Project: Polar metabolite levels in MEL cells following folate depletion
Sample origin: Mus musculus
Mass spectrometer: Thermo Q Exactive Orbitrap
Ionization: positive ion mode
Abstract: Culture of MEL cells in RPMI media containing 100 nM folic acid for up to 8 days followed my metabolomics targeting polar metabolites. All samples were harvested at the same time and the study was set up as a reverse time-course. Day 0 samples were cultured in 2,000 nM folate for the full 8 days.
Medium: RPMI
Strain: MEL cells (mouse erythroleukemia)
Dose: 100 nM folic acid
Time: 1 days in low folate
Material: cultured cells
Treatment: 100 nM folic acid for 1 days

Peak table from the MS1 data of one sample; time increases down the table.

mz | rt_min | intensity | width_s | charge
202.035 | 4.71 | 8.1e4 | 15 | -
810.598 | 4.71 | 7.0e4 | 9 | -
311.037 | 4.71 | 6.0e4 | 19 | -
221.115 | 4.71 | 5.9e4 | 17 | -
359.204 | 4.71 | 5.8e4 | 19 | -
154.098 | 4.71 | 5.7e4 | 12 | -
258.170 | 4.71 | 5.4e4 | 12 | -
289.055 | 4.71 | 8.0e5 | 21 | -
361.173 | 4.71 | 1.5e5 | 17 | 1
409.183 | 4.73 | 1.7e5 | 275 | -
328.173 | 4.73 | 1.1e5 | 16 | -
237.087 | 4.73 | 8.4e4 | 20 | -
290.059 | 4.76 | 1.2e5 | 20 | -
182.094 | 4.76 | 9.3e4 | 10 | -
194.997 | 4.76 | 6.2e4 | 19 | -
173.119 | 4.76 | 5.6e4 | 6 | -
193.083 | 4.78 | 1.5e5 | 16 | -
216.142 | 4.78 | 1.4e5 | 29 | -
335.116 | 4.78 | 1.2e5 | 22 | 1
211.169 | 4.78 | 6.4e4 | 7 | -
250.956 | 4.78 | 6.1e4 | 5 | -
449.366 | 4.78 | 5.3e4 | 4 | -
357.249 | 4.80 | 2.6e5 | 20 | 1
165.114 | 4.80 | 9.5e4 | 72 | -
356.279 | 4.80 | 9.3e4 | 115 | -
166.093 | 4.80 | 8.3e4 | 6 | -
171.186 | 4.80 | 5.7e4 | 10 | -
353.120 | 4.83 | 3.8e5 | 279 | -
114.111 | 4.83 | 2.7e5 | 252 | -
176.105 | 4.83 | 2.1e5 | 13 | -
647.458 | 4.83 | 1.6e5 | 212 | -
168.138 | 4.83 | 1.4e5 | 301 | -
391.219 | 4.83 | 1.2e5 | 25 | -
768.588 | 4.83 | 7.9e4 | 26 | -
720.586 | 4.83 | 6.8e4 | 29 | -
780.551 | 4.83 | 6.7e4 | 6 | -
731.541 | 4.83 | 6.2e4 | 19 | -
304.175 | 4.83 | 5.8e4 | 4 | -
137.082 | 4.83 | 5.4e4 | 6 | -
278.171 | 4.83 | 5.3e4 | 7 | -
84.508 | 4.83 | 5.3e4 | 9 | -
418.048 | 4.83 | 5.2e4 | 10 | -
121.084 | 4.85 | 5.0e5 | 17 | -
227.139 | 4.85 | 4.2e5 | 84 | -
346.160 | 4.85 | 1.3e5 | 36 | -
125.082 | 4.85 | 1.1e5 | 91 | -
227.085 | 4.85 | 1.0e5 | 36 | -
149.013 | 4.85 | 9.9e4 | 51 | -
114.073 | 4.85 | 8.7e4 | 6 | -
176.051 | 4.85 | 7.7e4 | 7 | -
316.212 | 4.85 | 6.8e4 | 10 | -
158.137 | 4.85 | 6.4e4 | 10 | -
200.128 | 4.85 | 6.3e4 | 44 | -
340.212 | 4.85 | 5.8e4 | 7 | -
290.123 | 4.85 | 5.5e4 | 4 | -
158.090 | 4.88 | 1.9e5 | 17 | -
206.066 | 4.88 | 1.2e5 | 97 | -
373.241 | 4.88 | 7.0e4 | 10 | -
112.076 | 4.88 | 6.8e4 | 47 | -
137.065 | 4.88 | 5.8e4 | 15 | -
411.178 | 4.88 | 5.7e4 | 4 | -
334.331 | 4.88 | 5.3e4 | 6 | -
111.081 | 4.90 | 3.2e5 | 17 | -
173.110 | 4.90 | 1.1e5 | 14 | -
91.743 | 4.90 | 7.7e4 | 13 | -
167.084 | 4.90 | 7.4e4 | 13 | -
180.102 | 4.90 | 7.1e4 | 13 | -
374.290 | 4.90 | 7.1e4 | 4 | -
297.169 | 4.90 | 6.8e4 | 4 | -
420.202 | 4.90 | 6.2e4 | 14 | -
193.095 | 4.90 | 6.1e4 | 6 | -
814.686 | 4.90 | 5.8e4 | 9 | -
266.091 | 4.90 | 5.7e4 | 4 | -
126.101 | 4.93 | 7.8e5 | 19 | -
128.101 | 4.93 | 6.4e5 | 17 | -
143.082 | 4.93 | 5.1e5 | 17 | -
125.071 | 4.93 | 3.2e5 | 45 | -
229.154 | 4.93 | 2.3e5 | 22 | -
171.103 | 4.93 | 2.2e5 | 16 | -
140.079 | 4.93 | 2.2e5 | 16 | -
220.077 | 4.93 | 2.2e5 | 19 | -
178.118 | 4.93 | 1.8e5 | 20 | -
149.060 | 4.93 | 1.7e5 | 13 | -
174.107 | 4.93 | 1.4e5 | 14 | -
335.192 | 4.93 | 1.3e5 | 32 | -
103.054 | 4.93 | 1.1e5 | 16 | -
789.617 | 4.93 | 8.4e4 | 9 | -
198.096 | 4.93 | 8.1e4 | 13 | -
145.097 | 4.93 | 8.0e4 | 25 | -
201.087 | 4.93 | 7.6e4 | 17 | -
432.280 | 4.93 | 6.4e4 | 4 | -
774.598 | 4.93 | 6.2e4 | 12 | -
125.107 | 4.93 | 6.1e4 | 7 | -
272.138 | 4.93 | 6.0e4 | 13 | -
383.217 | 4.93 | 5.5e4 | 25 | -
306.300 | 4.93 | 5.5e4 | 28 | -
210.050 | 4.95 | 1.2e5 | 17 | -
250.051 | 4.95 | 7.8e4 | 19 | -
117.139 | 4.95 | 5.9e4 | 6 | -
268.103 | 4.95 | 5.2e4 | 4 | -
